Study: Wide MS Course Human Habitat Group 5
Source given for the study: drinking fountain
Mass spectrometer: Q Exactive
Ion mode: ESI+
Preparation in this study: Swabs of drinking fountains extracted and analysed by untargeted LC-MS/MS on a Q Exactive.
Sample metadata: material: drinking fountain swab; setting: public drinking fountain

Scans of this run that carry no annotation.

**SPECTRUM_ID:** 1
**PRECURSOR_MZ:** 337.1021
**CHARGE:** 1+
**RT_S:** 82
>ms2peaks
95.050   31
109.066   28
141.093   20
181.050   21
181.087   18
184.172   100
206.058   35
281.103   68
321.064   28
321.134   34

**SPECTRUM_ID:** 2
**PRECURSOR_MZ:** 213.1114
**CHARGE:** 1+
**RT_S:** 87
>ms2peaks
107.086   36
109.065   22
149.096   31
151.075   50
153.091   52
167.070   22
169.086   100
177.091   32
195.101   88
213.110   66

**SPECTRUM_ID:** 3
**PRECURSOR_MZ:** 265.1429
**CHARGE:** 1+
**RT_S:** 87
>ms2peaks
119.086   65
135.080   93
159.117   53
161.096   69
175.075   100
175.111   60
187.112   63
201.127   57
203.106   76
247.132   77

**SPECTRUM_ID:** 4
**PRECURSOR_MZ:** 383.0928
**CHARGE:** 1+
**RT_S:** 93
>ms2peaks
140.068   9
215.032   15
221.081   5
223.097   5
223.979   5
233.042   12
234.123   14
252.134   46
344.003   8
383.092   100

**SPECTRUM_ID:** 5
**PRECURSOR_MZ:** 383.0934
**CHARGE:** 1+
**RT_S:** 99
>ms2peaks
85.030   3
139.040   3
171.101   5
215.031   12
233.042   9
241.990   3
246.997   4
252.136   2
343.997   6
383.094   100

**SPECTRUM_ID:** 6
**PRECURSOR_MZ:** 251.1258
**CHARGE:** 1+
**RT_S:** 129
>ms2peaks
85.065   3
95.050   4
99.044   4
109.065   5
123.080   5
159.080   3
175.111   4
193.084   3
233.116   3
251.125   100

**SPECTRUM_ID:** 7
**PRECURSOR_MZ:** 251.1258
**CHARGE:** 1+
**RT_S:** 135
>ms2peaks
85.065   7
95.049   4
99.044   6
109.065   6
123.080   5
135.080   4
175.112   6
206.084   4
233.117   5
251.125   100

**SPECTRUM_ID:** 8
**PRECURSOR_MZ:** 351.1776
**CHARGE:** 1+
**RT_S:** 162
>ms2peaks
99.044   9
107.086   5
109.065   6
125.096   6
133.101   7
236.139   8
293.178   6
333.211   6
335.189   5
351.183   100

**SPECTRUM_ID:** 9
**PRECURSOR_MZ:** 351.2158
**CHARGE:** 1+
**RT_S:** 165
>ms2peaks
99.044   15
109.065   9
123.080   9
125.096   11
167.106   8
183.102   9
293.178   10
333.211   11
335.188   10
351.220   100

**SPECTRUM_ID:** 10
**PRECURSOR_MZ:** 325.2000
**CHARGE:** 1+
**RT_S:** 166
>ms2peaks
95.050   12
95.086   9
97.065   10
99.044   21
107.086   12
109.065   17
123.080   13
125.096   14
137.060   12
325.203   100

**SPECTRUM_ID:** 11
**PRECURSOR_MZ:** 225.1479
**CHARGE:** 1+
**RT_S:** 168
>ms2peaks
99.044   28
109.101   13
123.080   14
137.096   27
149.096   20
167.106   14
189.127   13
207.138   100
208.141   17
225.146   64

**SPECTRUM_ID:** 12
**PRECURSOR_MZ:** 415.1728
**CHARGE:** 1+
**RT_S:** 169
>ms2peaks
123.044   25
147.044   11
163.039   100
164.042   12
165.054   12
167.070   9
245.069   22
259.060   9
263.080   12
263.127   11

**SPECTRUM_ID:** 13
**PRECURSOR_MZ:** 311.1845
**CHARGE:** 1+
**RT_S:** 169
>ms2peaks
95.086   13
99.044   15
107.086   12
123.080   12
125.060   19
125.096   15
151.039   53
155.106   14
209.117   26
311.182   100

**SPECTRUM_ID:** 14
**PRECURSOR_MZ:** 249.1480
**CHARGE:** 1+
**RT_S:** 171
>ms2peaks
99.044   20
109.065   22
131.085   19
145.101   27
163.112   42
173.096   19
189.127   25
191.106   33
231.137   26
249.151   100

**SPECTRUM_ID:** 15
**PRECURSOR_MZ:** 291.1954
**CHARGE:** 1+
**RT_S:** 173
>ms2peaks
95.086   71
99.044   100
107.086   83
109.065   68
119.086   60
123.080   93
125.096   82
127.112   76
149.096   68
163.112   72

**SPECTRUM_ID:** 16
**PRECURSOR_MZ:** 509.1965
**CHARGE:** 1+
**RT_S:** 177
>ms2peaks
155.070   3
165.091   3
181.049   100
182.053   11
199.060   5
275.091   3
325.091   3

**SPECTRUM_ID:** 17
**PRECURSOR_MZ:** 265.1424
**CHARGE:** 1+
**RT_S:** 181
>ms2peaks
95.049   20
99.044   28
109.065   19
123.081   19
145.101   20
191.106   20
231.137   24
247.132   20
249.152   27
265.142   100

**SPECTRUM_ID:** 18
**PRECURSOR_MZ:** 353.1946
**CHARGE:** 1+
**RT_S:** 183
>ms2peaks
97.065   7
99.044   8
107.086   8
109.029   12
109.065   8
123.081   8
125.096   7
167.070   7
335.182   10
353.199   100

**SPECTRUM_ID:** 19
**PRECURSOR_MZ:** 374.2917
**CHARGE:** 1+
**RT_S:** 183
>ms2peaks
97.066   56
99.046   100
107.086   65
123.082   71
125.098   71
153.093   65
155.106   60
211.136   84
275.200   91
293.216   77

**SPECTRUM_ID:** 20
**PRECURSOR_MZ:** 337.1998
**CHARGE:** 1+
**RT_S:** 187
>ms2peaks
95.050   5
95.086   4
99.044   7
107.086   4
109.065   6
123.080   4
125.096   6
135.080   4
153.091   4
337.198   100

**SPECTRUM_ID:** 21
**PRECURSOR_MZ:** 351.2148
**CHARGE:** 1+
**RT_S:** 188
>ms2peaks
99.044   5
107.086   3
109.065   4
123.080   3
125.096   3
251.125   4
293.177   3
333.210   4
335.188   3
351.220   100

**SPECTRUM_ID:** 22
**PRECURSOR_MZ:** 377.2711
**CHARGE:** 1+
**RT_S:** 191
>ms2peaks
93.070   61
95.086   64
99.044   74
107.086   67
109.065   71
109.101   53
123.080   53
125.096   72
135.080   55
151.039   100

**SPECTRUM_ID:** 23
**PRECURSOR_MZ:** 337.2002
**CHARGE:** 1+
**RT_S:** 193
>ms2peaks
93.070   5
95.049   6
99.044   7
109.065   7
123.081   6
125.096   5
135.080   5
279.156   5
319.194   6
337.198   100

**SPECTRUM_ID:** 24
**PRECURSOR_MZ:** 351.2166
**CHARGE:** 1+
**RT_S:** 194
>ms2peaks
95.086   3
99.044   8
107.086   4
109.065   6
123.081   4
125.096   4
153.091   7
183.102   4
293.172   4
351.214   100

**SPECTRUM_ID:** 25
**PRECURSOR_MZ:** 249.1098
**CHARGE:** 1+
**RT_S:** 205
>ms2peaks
85.065   8
93.070   7
99.044   7
105.070   6
107.086   6
109.065   6
123.080   6
131.086   6
145.101   6
249.114   100

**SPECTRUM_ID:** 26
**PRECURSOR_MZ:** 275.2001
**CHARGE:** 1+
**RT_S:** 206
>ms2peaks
81.070   31
95.086   38
107.086   39
109.065   36
121.101   39
133.101   30
147.117   38
149.096   30
176.047   39
189.127   100

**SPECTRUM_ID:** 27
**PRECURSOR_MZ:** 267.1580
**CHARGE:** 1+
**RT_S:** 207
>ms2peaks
95.087   46
99.046   66
101.061   50
107.087   48
121.103   44
183.104   42
191.107   42
209.121   48
249.152   56
267.162   100

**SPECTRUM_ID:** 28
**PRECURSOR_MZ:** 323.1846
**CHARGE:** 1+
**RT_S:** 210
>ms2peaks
83.050   30
93.070   27
95.049   28
95.086   30
99.044   36
107.086   27
109.065   35
123.081   32
135.080   44
323.182   100

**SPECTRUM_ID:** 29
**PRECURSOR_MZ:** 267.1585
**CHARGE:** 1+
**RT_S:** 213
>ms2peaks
95.086   48
99.044   58
107.086   62
109.065   50
111.081   46
121.101   49
123.080   55
209.117   57
249.148   52
267.161   100

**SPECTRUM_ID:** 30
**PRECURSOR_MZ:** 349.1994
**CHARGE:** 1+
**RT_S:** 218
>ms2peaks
93.070   5
99.044   7
109.065   5
125.096   5
175.073   8
183.101   6
233.115   5
293.174   5
333.205   6
349.198   100

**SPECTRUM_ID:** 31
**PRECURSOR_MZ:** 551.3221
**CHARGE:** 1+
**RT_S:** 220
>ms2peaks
104.107   5
125.096   6
137.060   8
167.070   6
184.073   9
335.189   6
435.233   7
493.276   7
533.311   7
551.320   100

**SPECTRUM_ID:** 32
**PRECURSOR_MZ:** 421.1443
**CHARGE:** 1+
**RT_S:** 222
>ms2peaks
93.070   4
95.086   4
99.044   4
107.086   5
109.065   5
123.044   5
123.081   5
125.096   5
149.096   4
421.145   100

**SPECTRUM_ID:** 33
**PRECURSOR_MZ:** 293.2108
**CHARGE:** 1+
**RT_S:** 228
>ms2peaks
93.070   68
95.086   82
99.044   100
99.081   80
107.086   93
125.060   67
127.112   69
151.112   77
209.117   78
251.106   99

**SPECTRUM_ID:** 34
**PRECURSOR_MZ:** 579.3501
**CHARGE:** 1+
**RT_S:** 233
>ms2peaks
107.086   5
109.065   5
123.081   4
125.096   8
167.070   7
191.070   5
463.266   9
465.282   5
521.311   6
579.352   100

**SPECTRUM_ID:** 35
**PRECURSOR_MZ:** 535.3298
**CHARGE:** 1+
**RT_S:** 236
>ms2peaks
107.086   3
125.096   5
137.060   5
251.125   3
309.166   6
335.183   4
419.242   5
477.287   5
517.318   5
535.328   100

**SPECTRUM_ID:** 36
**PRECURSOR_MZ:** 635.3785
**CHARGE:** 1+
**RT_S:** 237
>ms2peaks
81.034   7
83.050   8
93.070   8
95.050   9
95.086   8
107.086   8
123.081   8
125.096   10
577.332   7
635.379   100

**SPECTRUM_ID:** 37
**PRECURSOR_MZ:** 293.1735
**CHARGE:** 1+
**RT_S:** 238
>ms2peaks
81.070   25
93.070   27
95.086   30
99.044   38
107.086   35
123.081   28
133.101   23
149.096   25
275.205   24
293.177   100

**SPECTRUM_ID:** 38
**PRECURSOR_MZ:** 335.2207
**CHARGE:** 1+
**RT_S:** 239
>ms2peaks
93.070   22
95.087   21
99.044   24
107.086   20
109.065   20
123.081   18
125.096   20
151.112   18
167.070   19
335.225   100

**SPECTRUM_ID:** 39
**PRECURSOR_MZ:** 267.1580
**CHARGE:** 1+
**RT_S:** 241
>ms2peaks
85.065   16
95.086   16
99.044   27
107.086   19
109.029   15
109.065   16
209.117   23
231.138   18
249.152   26
267.156   100

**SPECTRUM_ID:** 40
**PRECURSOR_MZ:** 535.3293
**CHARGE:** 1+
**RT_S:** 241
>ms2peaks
107.086   4
125.096   5
137.060   4
309.167   5
335.182   5
379.209   4
419.245   4
477.286   5
517.318   4
535.328   100

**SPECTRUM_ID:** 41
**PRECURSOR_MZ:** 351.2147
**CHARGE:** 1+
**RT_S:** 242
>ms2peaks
81.070   6
93.070   7
95.087   9
99.044   8
107.086   8
109.065   6
121.101   6
123.082   7
125.098   6
351.214   100

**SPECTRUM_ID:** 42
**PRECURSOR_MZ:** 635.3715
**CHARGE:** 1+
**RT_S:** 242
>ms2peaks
95.050   8
95.086   7
107.086   7
123.081   8
125.096   12
151.075   7
189.113   8
227.127   12
577.335   7
635.378   100

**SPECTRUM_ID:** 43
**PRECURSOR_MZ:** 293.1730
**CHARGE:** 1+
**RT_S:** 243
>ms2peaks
93.070   98
95.086   98
99.044   100
107.086   100
119.086   67
123.043   77
123.082   92
127.112   80
147.117   71
149.096   76

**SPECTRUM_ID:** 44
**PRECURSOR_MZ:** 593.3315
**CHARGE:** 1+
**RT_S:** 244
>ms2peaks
81.070   53
95.086   53
99.044   45
107.086   63
109.065   54
123.081   44
125.098   100
167.073   92
227.131   54
379.209   82

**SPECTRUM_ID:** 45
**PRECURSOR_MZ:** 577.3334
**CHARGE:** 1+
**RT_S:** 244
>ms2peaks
97.065   8
99.044   8
123.080   11
125.096   15
141.093   9
189.114   8
227.131   10
401.217   8
463.268   8
577.335   100

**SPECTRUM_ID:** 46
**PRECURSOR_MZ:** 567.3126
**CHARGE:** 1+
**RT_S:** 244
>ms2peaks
99.044   66
107.086   63
109.065   59
123.042   60
125.096   84
137.060   51
165.090   53
167.070   57
184.073   100
251.125   93

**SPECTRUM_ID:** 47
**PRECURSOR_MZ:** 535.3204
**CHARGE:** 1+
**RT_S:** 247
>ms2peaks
107.086   5
125.096   8
135.080   4
137.060   5
335.182   6
379.208   4
419.243   6
477.284   6
517.318   4
535.328   100

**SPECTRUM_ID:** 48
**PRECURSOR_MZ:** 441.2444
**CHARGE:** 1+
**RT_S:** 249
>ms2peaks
93.070   34
95.050   27
95.086   33
99.044   40
107.086   39
109.066   27
125.096   46
133.101   31
352.130   31
441.246   100

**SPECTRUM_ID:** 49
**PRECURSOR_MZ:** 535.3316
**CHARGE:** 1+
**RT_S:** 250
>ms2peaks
107.086   5
109.065   5
125.096   8
184.073   4
227.127   5
335.182   7
393.227   5
419.241   6
477.282   7
535.328   100

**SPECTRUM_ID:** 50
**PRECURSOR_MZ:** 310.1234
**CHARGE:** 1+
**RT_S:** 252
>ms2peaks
95.086   4
99.081   5
100.022   48
116.017   41
118.032   44
151.112   5
166.956   100
223.018   7
275.200   5
293.210   12

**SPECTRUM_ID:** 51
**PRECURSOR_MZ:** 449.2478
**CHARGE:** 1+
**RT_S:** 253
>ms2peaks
99.044   69
107.086   70
109.065   54
125.096   78
137.060   64
191.107   64
193.120   100
227.131   72
333.094   93
351.220   55

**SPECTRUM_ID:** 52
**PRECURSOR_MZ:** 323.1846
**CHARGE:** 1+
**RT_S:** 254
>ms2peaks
93.071   49
95.086   53
99.044   61
99.081   46
107.086   56
109.066   50
123.080   49
149.060   51
153.091   53
323.188   100

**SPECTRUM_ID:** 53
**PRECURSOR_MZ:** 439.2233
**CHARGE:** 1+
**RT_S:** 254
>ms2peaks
93.071   66
95.050   82
95.086   98
99.044   76
107.087   69
109.066   70
123.081   63
125.096   100
149.096   82
227.127   74

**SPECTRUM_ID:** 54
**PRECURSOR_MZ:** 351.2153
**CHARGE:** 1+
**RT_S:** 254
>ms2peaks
81.070   11
93.071   16
95.086   14
99.044   13
107.086   15
109.065   11
123.081   12
125.098   10
333.205   10
351.214   100

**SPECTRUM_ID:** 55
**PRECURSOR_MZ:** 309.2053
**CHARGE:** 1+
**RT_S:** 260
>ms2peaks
93.070   43
95.086   46
99.044   81
107.086   55
109.065   41
119.086   38
123.080   44
193.122   48
291.194   62
309.209   100

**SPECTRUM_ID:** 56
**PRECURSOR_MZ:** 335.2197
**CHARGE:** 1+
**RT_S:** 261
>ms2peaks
81.070   75
93.070   83
95.086   100
107.086   90
119.086   74
123.081   70
125.096   89
133.103   64
151.112   74
317.215   89

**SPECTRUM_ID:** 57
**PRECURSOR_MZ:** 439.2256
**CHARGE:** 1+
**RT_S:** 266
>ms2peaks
81.070   63
93.071   65
95.087   72
99.044   56
107.086   85
109.065   60
109.101   80
125.096   100
133.101   97
151.114   83

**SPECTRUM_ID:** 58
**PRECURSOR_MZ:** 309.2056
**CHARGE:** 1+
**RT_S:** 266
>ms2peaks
93.070   52
95.086   51
99.044   93
107.086   61
123.080   52
127.113   52
205.122   69
223.132   59
291.195   100
309.209   69

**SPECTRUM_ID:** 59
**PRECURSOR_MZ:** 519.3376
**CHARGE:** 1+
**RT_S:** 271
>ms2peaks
81.070   5
95.086   6
99.044   6
107.086   8
109.065   5
109.101   5
125.096   9
461.296   5
501.326   5
519.335   100

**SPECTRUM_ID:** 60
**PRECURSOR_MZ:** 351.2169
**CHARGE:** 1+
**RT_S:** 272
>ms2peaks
81.070   32
93.070   37
95.087   33
99.044   24
107.086   37
109.065   34
109.103   25
123.080   29
125.096   28
351.214   100

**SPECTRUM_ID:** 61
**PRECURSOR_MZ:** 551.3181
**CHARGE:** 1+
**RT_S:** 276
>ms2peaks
93.070   52
95.086   63
99.044   65
107.086   73
109.065   58
123.081   54
125.096   100
184.073   54
193.120   56
227.127   67

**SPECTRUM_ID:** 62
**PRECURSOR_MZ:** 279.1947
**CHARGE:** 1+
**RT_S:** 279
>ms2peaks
81.070   82
93.070   64
95.086   100
107.086   65
109.065   58
109.101   70
111.117   54
121.101   61
125.060   98
127.112   52

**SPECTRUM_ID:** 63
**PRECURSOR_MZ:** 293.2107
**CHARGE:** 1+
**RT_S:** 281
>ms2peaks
81.070   75
93.070   79
95.086   84
99.081   80
107.086   72
121.101   58
133.101   64
151.112   100
163.112   84
275.200   93

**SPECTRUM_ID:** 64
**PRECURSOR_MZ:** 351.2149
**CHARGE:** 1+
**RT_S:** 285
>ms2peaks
81.070   14
93.070   16
95.086   18
99.044   14
107.086   16
109.101   12
123.081   12
125.096   15
133.103   13
351.214   100

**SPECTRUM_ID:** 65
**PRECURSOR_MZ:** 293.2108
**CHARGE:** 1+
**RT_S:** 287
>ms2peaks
81.070   82
93.070   76
95.086   87
99.044   75
99.081   93
107.086   73
109.101   74
151.112   100
277.220   89
293.215   89

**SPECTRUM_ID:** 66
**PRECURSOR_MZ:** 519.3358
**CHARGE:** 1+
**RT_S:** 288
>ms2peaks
81.070   6
93.070   6
95.086   7
107.086   8
109.065   5
109.101   6
125.096   9
133.101   5
149.096   5
519.333   100

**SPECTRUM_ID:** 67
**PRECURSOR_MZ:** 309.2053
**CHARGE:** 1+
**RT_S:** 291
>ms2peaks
81.070   43
93.070   44
95.086   53
99.044   100
107.086   37
109.101   35
123.081   42
193.122   36
291.195   98
309.204   96

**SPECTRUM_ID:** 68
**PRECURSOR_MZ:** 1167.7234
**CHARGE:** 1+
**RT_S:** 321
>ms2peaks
91.055   3
93.071   3
95.050   4
95.087   3
107.087   3
125.098   3
184.073   3
227.131   3
1081.634   2
1167.721   100

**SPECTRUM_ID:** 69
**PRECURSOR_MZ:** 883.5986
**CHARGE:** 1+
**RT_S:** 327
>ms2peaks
81.070   1
93.070   1
95.087   1
97.101   1
107.086   1
109.101   2
121.103   1
125.096   2
227.127   2
883.595   100

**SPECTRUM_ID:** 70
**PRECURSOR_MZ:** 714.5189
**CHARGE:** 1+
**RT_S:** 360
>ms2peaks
81.070   84
89.060   77
95.086   80
97.103   69
117.093   70
125.098   100
133.101   77
313.273   75
441.249   84
537.377   68

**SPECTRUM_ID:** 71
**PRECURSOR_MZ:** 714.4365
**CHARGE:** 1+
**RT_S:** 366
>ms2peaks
589.428   100
590.431   38
591.434   4
633.454   17
634.457   14
635.460   4

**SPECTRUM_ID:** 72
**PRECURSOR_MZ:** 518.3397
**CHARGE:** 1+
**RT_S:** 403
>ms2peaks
245.142   8
251.047   45
307.109   67
308.116   12
363.171   100
364.183   18
419.243   43
420.245   15
475.308   22
483.373   7

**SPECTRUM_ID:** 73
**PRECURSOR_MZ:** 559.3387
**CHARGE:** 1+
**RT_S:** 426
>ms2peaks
95.049   6
127.021   6
128.923   7
149.096   6
204.954   11
222.965   72
223.967   6
279.027   100
280.030   14
335.089   15

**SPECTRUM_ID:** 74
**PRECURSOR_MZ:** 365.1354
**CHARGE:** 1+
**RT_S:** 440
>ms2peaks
76.097   2
83.927   2
89.061   3
110.072   5
112.088   3
205.124   3
285.226   2
303.236   4
319.229   3
365.136   100

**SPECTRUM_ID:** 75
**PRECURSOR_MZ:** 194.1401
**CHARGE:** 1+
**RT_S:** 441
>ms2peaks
85.077   51
97.076   48
110.072   63
111.092   75
112.087   99
135.044   62
136.087   100
153.113   61
177.113   72
194.143   83

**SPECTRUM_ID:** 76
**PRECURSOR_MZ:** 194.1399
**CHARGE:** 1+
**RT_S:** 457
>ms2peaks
97.076   41
110.072   57
111.092   77
112.087   100
135.044   62
136.087   90
149.082   43
153.113   62
177.113   74
194.142   76

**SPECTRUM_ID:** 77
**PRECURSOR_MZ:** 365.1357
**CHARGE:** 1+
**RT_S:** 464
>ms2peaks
80.949   2
90.977   15
92.982   2
158.966   6
160.970   4
184.892   6
203.054   2
243.100   2
319.227   1
365.138   100

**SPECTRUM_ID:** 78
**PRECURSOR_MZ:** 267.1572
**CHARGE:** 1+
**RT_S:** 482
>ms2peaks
99.045   10
209.120   13
216.891   58
220.906   19
234.901   40
243.893   11
244.886   100
245.887   17
249.152   16
267.156   89

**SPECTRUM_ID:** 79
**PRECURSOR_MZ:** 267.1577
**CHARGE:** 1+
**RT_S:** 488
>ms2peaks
99.045   12
209.120   12
216.891   48
217.894   9
234.901   30
243.893   9
244.886   85
245.890   13
249.152   13
267.156   100

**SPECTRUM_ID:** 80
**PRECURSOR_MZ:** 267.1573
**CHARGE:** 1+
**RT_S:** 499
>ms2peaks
95.087   6
99.045   14
209.120   17
216.890   44
234.901   23
243.892   7
244.886   80
245.890   12
249.150   12
267.156   100

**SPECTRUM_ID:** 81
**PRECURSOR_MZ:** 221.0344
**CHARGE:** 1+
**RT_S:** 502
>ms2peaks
90.978   29
91.055   4
119.049   15
154.031   8
174.986   3
178.125   19
198.018   100
199.025   7
200.020   31
221.035   13

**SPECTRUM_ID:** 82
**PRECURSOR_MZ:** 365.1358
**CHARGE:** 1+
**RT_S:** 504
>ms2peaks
90.978   100
104.857   9
106.140   10
159.842   11
178.887   10
198.943   11
220.937   23
277.769   10

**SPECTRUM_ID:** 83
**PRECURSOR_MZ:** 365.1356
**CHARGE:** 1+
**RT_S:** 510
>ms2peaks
90.977   100
167.880   16
220.937   21
268.221   15
271.896   18

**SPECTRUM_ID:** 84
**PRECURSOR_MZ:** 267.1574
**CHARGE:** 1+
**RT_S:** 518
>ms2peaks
81.071   5
99.045   11
145.102   6
209.120   12
216.891   31
234.902   27
244.886   57
245.889   6
249.150   11
267.157   100

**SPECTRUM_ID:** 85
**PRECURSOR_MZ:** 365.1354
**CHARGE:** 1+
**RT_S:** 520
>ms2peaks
90.978   100
115.009   14
312.241   14

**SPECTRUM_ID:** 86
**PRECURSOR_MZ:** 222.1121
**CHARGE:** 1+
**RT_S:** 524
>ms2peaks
113.965   37
119.049   34
155.975   93
156.983   37
159.971   34
177.956   64
178.125   33
200.020   91
200.972   100
222.116   80

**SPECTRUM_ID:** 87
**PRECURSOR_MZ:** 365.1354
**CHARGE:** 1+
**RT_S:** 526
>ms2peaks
80.069   18
87.864   17
90.973   16
90.978   100
220.937   24
226.761   24
308.824   20

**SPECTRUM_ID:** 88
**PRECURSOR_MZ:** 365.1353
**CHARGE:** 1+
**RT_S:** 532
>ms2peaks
90.973   23
90.978   100
123.051   14
149.829   12

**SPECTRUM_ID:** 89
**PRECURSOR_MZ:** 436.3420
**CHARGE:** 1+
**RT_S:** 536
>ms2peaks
149.023   100
150.029   11
167.036   14

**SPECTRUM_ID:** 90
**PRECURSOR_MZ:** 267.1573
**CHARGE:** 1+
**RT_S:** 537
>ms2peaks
81.071   5
99.046   13
109.066   7
191.109   6
209.121   13
216.891   32
234.905   23
244.890   57
249.152   18
267.161   100

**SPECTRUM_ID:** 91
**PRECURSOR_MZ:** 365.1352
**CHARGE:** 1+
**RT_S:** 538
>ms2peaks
90.978   100
170.803   18
178.157   17
202.978   19
